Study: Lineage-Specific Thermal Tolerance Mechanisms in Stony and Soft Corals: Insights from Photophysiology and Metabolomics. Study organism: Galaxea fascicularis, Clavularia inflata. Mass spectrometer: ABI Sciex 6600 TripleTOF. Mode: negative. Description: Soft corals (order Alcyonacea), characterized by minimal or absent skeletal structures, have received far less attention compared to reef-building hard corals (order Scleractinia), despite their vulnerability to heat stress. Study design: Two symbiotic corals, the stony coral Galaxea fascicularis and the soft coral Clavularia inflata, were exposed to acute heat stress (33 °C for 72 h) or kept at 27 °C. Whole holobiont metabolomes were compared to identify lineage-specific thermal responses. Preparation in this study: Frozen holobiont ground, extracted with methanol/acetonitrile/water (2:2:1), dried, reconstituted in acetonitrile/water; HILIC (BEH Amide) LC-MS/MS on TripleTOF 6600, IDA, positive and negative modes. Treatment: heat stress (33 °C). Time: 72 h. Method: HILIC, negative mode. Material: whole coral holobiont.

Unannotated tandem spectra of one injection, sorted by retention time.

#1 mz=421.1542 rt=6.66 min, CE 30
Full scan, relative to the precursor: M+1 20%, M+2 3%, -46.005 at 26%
mz,norm. int.
179.045,100

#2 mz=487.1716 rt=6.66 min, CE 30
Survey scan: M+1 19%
mz,norm. int.
127.056,38
131.033,8
145.059,65
145.068,8
179.056,40
221.060,20
452.212,100

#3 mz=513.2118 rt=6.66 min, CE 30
mz,norm. int.
127.049,43
186.036,34
186.049,86
213.090,37
226.029,19
231.091,57
253.080,100
395.059,100

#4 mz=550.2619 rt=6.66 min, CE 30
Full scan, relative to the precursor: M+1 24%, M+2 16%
mz,norm. int.
550.255,100
550.292,24

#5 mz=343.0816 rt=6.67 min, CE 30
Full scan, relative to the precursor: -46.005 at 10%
mz,norm. int.
201.025,51
283.270,100
284.009,40

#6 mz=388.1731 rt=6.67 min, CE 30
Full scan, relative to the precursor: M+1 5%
mz,norm. int.
59.013,18
61.990,22
128.037,100
257.204,18
326.229,31

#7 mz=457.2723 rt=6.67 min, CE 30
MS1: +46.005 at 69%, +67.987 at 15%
mz,norm. int.
59.018,3
145.096,7
179.119,14
223.102,9
223.112,12
267.215,7
335.965,12
457.276,100

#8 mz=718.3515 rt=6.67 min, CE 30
mz,norm. int.
674.341,100

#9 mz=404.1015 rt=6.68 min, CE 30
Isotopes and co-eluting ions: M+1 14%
mz,norm. int.
61.807,3
61.989,100

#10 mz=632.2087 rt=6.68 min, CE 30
mz,norm. int.
45.995,7
61.989,100
220.082,5
588.296,42
632.214,70

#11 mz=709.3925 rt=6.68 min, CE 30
mz,norm. int.
679.381,12
707.148,50
709.390,100

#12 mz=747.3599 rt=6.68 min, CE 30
mz,norm. int.
685.352,11
703.391,100

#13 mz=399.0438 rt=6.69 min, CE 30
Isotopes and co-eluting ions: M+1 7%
mz,norm. int.
59.014,15
60.993,5
61.989,20
78.957,28
152.996,20
171.003,100
227.040,20
228.921,10
245.038,15
272.911,4
306.991,16

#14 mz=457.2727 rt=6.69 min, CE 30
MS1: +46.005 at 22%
mz,norm. int.
88.043,36
141.015,8
223.108,100
265.149,53
383.969,63
413.303,53

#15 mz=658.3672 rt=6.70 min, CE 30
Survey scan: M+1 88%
mz,norm. int.
141.020,17
526.310,26
570.305,7
570.336,58
598.264,35
614.347,100
640.273,15
640.351,29

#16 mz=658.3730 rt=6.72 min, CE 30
mz,norm. int.
61.990,7
142.015,4
614.350,42
658.373,100

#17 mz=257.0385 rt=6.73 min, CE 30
mz,norm. int.
59.014,26
76.980,12
78.960,13
82.952,6
94.990,68
130.950,49
132.940,4
154.956,4
174.993,19
178.984,100
214.914,5
238.955,11
257.042,63

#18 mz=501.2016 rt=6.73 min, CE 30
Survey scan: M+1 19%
mz,norm. int.
59.015,21
96.009,27
126.022,15
127.052,32
145.063,41
180.075,14
181.064,3
224.066,33
225.053,8
227.075,31
229.126,16
240.114,36
241.094,20
242.076,26
256.091,4
258.121,62
258.130,17
273.119,9
335.091,14
353.112,19
355.132,100
370.107,10
370.130,72
370.157,15
378.893,5
387.156,20
483.187,57
484.172,68
484.194,37

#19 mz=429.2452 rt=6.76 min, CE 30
mz,norm. int.
57.977,12
59.016,100
61.988,61
130.058,9
133.055,9
141.013,29
145.098,39
264.972,26
302.880,14
329.028,89
384.832,16

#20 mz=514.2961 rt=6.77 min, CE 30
mz,norm. int.
59.015,100
61.990,77
96.016,43
257.154,35

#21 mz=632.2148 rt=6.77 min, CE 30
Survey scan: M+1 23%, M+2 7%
mz,norm. int.
61.989,78
141.016,3
632.213,100

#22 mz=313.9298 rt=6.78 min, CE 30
mz,norm. int.
61.988,100
96.012,3
168.045,2
197.954,7
229.926,4
273.914,4
296.041,4

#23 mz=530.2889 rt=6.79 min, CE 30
mz,norm. int.
128.031,2
141.016,7
201.096,4
283.094,8
404.837,4
442.281,6
486.268,100
530.295,72

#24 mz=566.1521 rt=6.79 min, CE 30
mz,norm. int.
59.017,9
61.989,100
300.206,12

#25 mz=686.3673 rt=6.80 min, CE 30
mz,norm. int.
59.016,3
61.991,3
72.009,1
131.049,6
141.017,9
145.064,5
615.230,5
642.321,5
668.289,3
668.321,26
668.821,11
686.369,100

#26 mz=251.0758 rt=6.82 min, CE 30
mz,norm. int.
152.918,100

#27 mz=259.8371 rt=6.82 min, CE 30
mz,norm. int.
99.926,4
179.883,100

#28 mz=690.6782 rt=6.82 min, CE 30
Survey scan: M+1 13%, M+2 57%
mz,norm. int.
216.911,4
456.790,6
456.818,3
494.747,100
592.698,38
592.726,23

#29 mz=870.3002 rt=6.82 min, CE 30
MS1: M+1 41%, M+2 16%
mz,norm. int.
754.322,10
772.336,100
870.295,4

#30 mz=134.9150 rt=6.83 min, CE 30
mz,norm. int.
95.954,100

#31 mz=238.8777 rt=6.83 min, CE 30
mz,norm. int.
79.955,3
96.957,16
119.938,12
134.961,100
158.923,12
160.963,5
178.949,37
238.880,60

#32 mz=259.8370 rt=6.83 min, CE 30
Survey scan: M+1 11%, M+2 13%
mz,norm. int.
99.925,6
179.881,100

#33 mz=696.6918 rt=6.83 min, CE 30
mz,norm. int.
216.912,5
500.744,56
500.770,100
598.697,16
598.723,81
598.771,32

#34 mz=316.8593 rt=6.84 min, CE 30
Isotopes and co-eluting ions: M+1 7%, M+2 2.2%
mz,norm. int.
96.960,18
98.955,7
136.939,6
138.936,10
156.903,2
216.899,16
218.894,100
236.857,4
272.861,5

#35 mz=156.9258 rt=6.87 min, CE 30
mz,norm. int.
59.016,100
72.960,12
76.969,95

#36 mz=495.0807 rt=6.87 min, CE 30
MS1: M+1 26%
mz,norm. int.
96.958,26
175.012,20
245.069,26
260.876,16
271.052,22
296.080,11
296.101,34
314.096,12
346.067,50
346.085,6
346.106,6
374.804,100

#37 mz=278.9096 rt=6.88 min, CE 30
mz,norm. int.
198.963,11
260.863,100

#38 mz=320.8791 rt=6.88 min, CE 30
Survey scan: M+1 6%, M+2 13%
mz,norm. int.
96.960,9
238.880,6
240.864,28
260.863,100

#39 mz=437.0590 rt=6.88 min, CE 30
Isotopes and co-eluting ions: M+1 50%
mz,norm. int.
59.014,6
96.960,100
169.066,28
316.880,52

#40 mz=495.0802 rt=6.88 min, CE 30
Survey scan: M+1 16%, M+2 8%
mz,norm. int.
96.955,23
128.040,4
143.051,18
148.006,7
175.010,63
179.980,5
238.890,24
296.091,36
314.081,34
314.098,71
346.073,100
374.786,37
374.815,11
